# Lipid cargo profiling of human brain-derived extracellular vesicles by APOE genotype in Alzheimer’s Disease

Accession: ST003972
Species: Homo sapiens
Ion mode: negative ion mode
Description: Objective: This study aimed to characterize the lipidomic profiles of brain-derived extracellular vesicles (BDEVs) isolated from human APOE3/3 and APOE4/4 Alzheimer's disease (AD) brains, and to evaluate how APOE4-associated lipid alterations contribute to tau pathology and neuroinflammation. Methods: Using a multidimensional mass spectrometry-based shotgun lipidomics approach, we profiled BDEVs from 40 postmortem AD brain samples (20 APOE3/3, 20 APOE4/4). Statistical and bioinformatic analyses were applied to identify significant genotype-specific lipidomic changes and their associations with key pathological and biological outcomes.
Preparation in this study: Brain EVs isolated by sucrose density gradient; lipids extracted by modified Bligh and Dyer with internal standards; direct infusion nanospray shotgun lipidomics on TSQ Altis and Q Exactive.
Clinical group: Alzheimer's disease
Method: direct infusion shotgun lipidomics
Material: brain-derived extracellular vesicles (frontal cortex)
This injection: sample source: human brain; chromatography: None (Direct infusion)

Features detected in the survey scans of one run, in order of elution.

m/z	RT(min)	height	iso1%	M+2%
850.650	1.28	4.4e4	-	-
580.273	1.28	4.4e4	-	-
842.936	1.28	3.9e4	-	-
727.530	1.28	3.3e4	-	-
913.585	1.29	8.8e4	-	-
935.672	1.29	5.8e4	-	-
659.521	1.29	5.0e4	-	-
973.841	1.29	4.4e4	-	-
751.530	1.29	4.3e4	-	-
892.648	1.30	9.4e4	-	-
813.586	1.30	7.8e4	-	-
840.535	1.30	7.4e4	-	-
836.398	1.30	6.7e4	-	-
631.490	1.30	6.7e4	-	-
736.991	1.30	6.5e4	-	-
826.491	1.30	6.2e4	-	-
781.523	1.30	5.9e4	-	-
631.509	1.30	5.8e4	-	-
575.483	1.30	5.7e4	-	-
589.499	1.30	5.0e4	-	-
573.332	1.30	4.4e4	-	-
661.549	1.30	4.4e4	-	-
817.537	1.31	8.2e4	-	-
874.611	1.31	8.1e4	-	-
804.542	1.31	7.8e4	-	-
565.335	1.31	7.6e4	-	-
739.442	1.31	7.3e4	-	-
659.540	1.31	7.1e4	-	-
808.513	1.31	7.0e4	-	-
900.528	1.31	6.3e4	-	-
630.209	1.31	6.2e4	-	-
764.561	1.31	6.2e4	-	-
842.630	1.31	6.1e4	-	-
757.504	1.31	5.7e4	-	-
922.659	1.31	5.3e4	-	-
696.375	1.31	5.3e4	-	-
697.612	1.31	5.1e4	-	-
740.014	1.31	4.7e4	-	-
916.523	1.31	4.4e4	-	-
761.555	1.31	4.0e4	-	-
898.547	1.31	3.8e4	-	-
581.330	1.31	3.5e4	-	-
636.353	1.32	9.4e4	-	-
940.833	1.32	6.7e4	-	-
851.641	1.32	5.5e4	-	-
622.338	1.32	4.8e4	-	-
949.568	1.32	4.5e4	-	-
692.416	1.32	4.1e4	-	-
718.395	1.32	4.1e4	-	-
912.570	1.32	4.0e4	-	-
742.500	1.32	3.9e4	-	-
603.478	1.32	3.8e4	-	-
848.656	1.33	7.6e4	-	-
842.551	1.33	5.3e4	-	-
853.511	1.33	5.3e4	-	-
727.494	1.33	4.4e4	-	-
851.530	1.33	4.4e4	-	-
853.581	1.33	9.0e4	-	-
819.521	1.33	6.8e4	-	-
865.579	1.33	6.4e4	-	-
674.369	1.33	5.5e4	-	-
664.350	1.34	5.8e4	-	-
784.516	1.34	5.6e4	-	-
868.608	1.34	4.9e4	-	-
832.516	1.34	4.8e4	-	-
872.532	1.34	4.4e4	-	-
637.357	1.34	3.8e4	-	-
579.280	1.34	3.4e4	-	-
917.543	1.35	7.9e4	-	-
736.407	1.35	5.5e4	-	-
919.677	1.35	4.6e4	-	-
694.396	1.35	4.5e4	-	-
602.177	1.35	3.6e4	-	-
609.951	1.36	5.5e4	-	-
838.526	1.36	4.3e4	-	-
729.546	1.37	3.5e4	-	-
728.013	1.38	8.9e4	-	-
901.548	1.38	7.7e4	-	-
651.478	1.38	6.5e4	-	-
955.542	1.38	5.3e4	-	-
564.296	1.38	4.6e4	-	-
603.478	1.38	4.4e4	-	-
896.494	1.38	4.3e4	-	-
552.960	1.38	4.1e4	-	-
960.938	1.38	4.0e4	-	-
580.273	1.38	3.7e4	-	-
782.571	1.38	3.6e4	-	-
783.469	1.38	3.1e4	-	-
921.853	1.39	7.4e4	-	-
678.364	1.39	4.8e4	-	-
676.385	1.39	4.7e4	-	-
856.500	1.39	3.9e4	-	-
715.006	1.40	4.6e4	-	-
737.998	1.40	7.8e4	-	-
817.506	1.40	4.5e4	-	-
746.514	1.40	4.5e4	-	-
828.540	1.40	3.7e4	-	-
797.568	1.41	9.2e4	43	-
852.508	1.41	9.1e4	-	-
701.533	1.41	9.0e4	-	-
658.240	1.41	8.9e4	-	-
674.486	1.41	8.5e4	-	-
932.526	1.41	7.9e4	-	-
700.503	1.41	7.6e4	-	-
711.481	1.41	7.5e4	104	-
760.553	1.41	7.5e4	-	-
779.582	1.41	7.4e4	-	-
865.505	1.41	7.2e4	-	-
836.622	1.41	5.6e4	-	-
819.539	1.41	4.9e4	-	-
589.499	1.41	4.7e4	-	-
697.612	1.41	4.7e4	-	-
793.561	1.41	4.7e4	-	-
588.332	1.41	4.6e4	-	-
776.964	1.41	4.6e4	-	-
799.535	1.41	4.5e4	-	-
918.544	1.41	4.0e4	-	-
805.545	1.41	3.6e4	-	-
830.555	1.41	3.6e4	-	-
870.625	1.41	3.5e4	-	-
630.497	1.42	8.5e4	-	-
859.536	1.42	7.8e4	-	-
850.526	1.42	7.8e4	-	-
782.535	1.42	7.8e4	-	-
757.505	1.42	5.7e4	-	-
842.936	1.42	5.5e4	-	-
668.380	1.42	5.4e4	-	-
922.660	1.42	5.1e4	-	-
653.387	1.42	5.0e4	-	-
919.677	1.42	4.9e4	-	-
579.280	1.42	4.9e4	-	-
622.337	1.42	4.8e4	-	-
807.504	1.42	4.3e4	-	-
930.637	1.42	4.2e4	-	-
652.384	1.42	3.5e4	-	-
705.436	1.42	3.4e4	-	-
927.510	1.42	3.4e4	-	-
867.523	1.43	4.6e4	-	-
552.960	1.44	3.3e4	-	-
819.493	1.45	6.0e4	-	-
792.939	1.45	5.7e4	-	-
692.945	1.45	5.6e4	-	-
609.952	1.45	5.5e4	-	-
583.289	1.45	5.2e4	-	-
576.956	1.45	5.2e4	-	-
875.614	1.45	4.7e4	-	-
783.469	1.45	4.5e4	-	-
960.939	1.45	3.7e4	-	-
587.320	1.46	8.9e4	-	-
914.642	1.46	8.5e4	-	-
723.481	1.46	8.5e4	-	-
601.500	1.46	8.2e4	-	-
619.418	1.46	7.8e4	-	-
778.519	1.46	7.3e4	-	-
826.563	1.46	6.2e4	-	-
805.524	1.46	5.0e4	-	-
781.523	1.46	4.4e4	-	-
756.520	1.46	7.1e4	-	-
889.584	1.46	4.9e4	-	-
740.013	1.46	4.7e4	-	-
669.761	1.49	2.5e4	-	-
742.943	1.51	3.5e4	-	-
778.541	1.51	2.9e4	-	-
661.548	1.52	5.1e4	-	-
846.531	1.52	4.0e4	-	-
927.510	1.52	3.6e4	-	-
692.417	1.52	3.3e4	-	-
899.532	1.52	3.3e4	-	-
694.395	1.52	3.1e4	-	-
557.322	1.53	3.0e4	-	-
604.575	1.54	2.4e4	-	-
564.586	1.55	4.9e4	-	-
776.963	1.55	3.9e4	-	-
655.565	1.55	3.2e4	-	-
873.681	1.56	9.4e4	-	-
859.537	1.56	7.6e4	-	-
723.481	1.56	7.4e4	-	-
821.633	1.56	6.8e4	-	-
741.506	1.56	5.7e4	-	-
867.523	1.56	5.0e4	-	-
751.530	1.56	4.9e4	-	-
637.356	1.56	4.7e4	-	-
836.622	1.56	4.6e4	-	-
807.505	1.56	4.6e4	-	-
875.614	1.56	4.5e4	-	-
976.933	1.56	4.5e4	-	-
845.539	1.56	4.3e4	-	-
886.511	1.56	3.8e4	-	-
603.478	1.56	3.7e4	-	-
781.539	1.56	3.7e4	-	-
755.544	1.56	3.6e4	-	-
686.606	1.56	3.5e4	-	-
718.395	1.56	3.3e4	-	-
848.658	1.58	6.8e4	-	-
850.649	1.59	5.8e4	-	-
898.547	1.59	3.6e4	-	-
678.400	1.59	3.4e4	-	-
682.395	1.59	2.7e4	-	-
882.515	1.60	5.6e4	-	-
772.525	1.60	4.5e4	-	-
